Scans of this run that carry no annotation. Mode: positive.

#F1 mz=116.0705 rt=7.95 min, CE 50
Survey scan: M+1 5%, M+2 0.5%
strong (>30%): 70.0650
medium (5-30%): 116.0705

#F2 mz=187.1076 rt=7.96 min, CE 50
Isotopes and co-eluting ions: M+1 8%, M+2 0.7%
strong (>30%): 70.0650
weak (<5%): 187.1075

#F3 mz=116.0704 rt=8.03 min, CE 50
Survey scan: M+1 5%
strong (>30%): 70.0650
medium (5-30%): 116.0705

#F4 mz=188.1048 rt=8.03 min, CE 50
strong (>30%): 70.0650 71.0683

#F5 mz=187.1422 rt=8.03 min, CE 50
strong (>30%): 70.0650

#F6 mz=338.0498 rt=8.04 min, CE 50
strong (>30%): 55.9597 58.0746 70.0650 84.0814 86.0965 95.9172

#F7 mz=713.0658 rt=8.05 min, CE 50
strong (>30%): 228.3655 228.4288 228.4493
medium (5-30%): 107.5209 173.0991 177.0435 279.7634

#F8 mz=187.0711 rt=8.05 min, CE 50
strong (>30%): 70.0650

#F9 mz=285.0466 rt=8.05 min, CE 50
strong (>30%): 140.1432 228.4243
medium (5-30%): 55.4798 73.7310 84.0808 105.3565 116.3645 127.2549 187.5171

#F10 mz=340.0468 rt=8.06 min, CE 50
strong (>30%): 70.0651 110.0717 228.3997 228.4300
medium (5-30%): 73.1628 266.7499

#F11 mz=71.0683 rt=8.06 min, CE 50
strong (>30%): 71.0683
weak (<5%): 56.1570 57.4817 61.7597

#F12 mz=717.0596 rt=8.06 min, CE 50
strong (>30%): 84.1184 320.7548 334.9673 459.6718

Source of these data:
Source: Escherichia coli
Acquired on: Thermo Orbitrap Exploris 240
Strain: clinical isolate
Dose: 4x MIC
Material: culture supernatant
Time: 4 h
Title: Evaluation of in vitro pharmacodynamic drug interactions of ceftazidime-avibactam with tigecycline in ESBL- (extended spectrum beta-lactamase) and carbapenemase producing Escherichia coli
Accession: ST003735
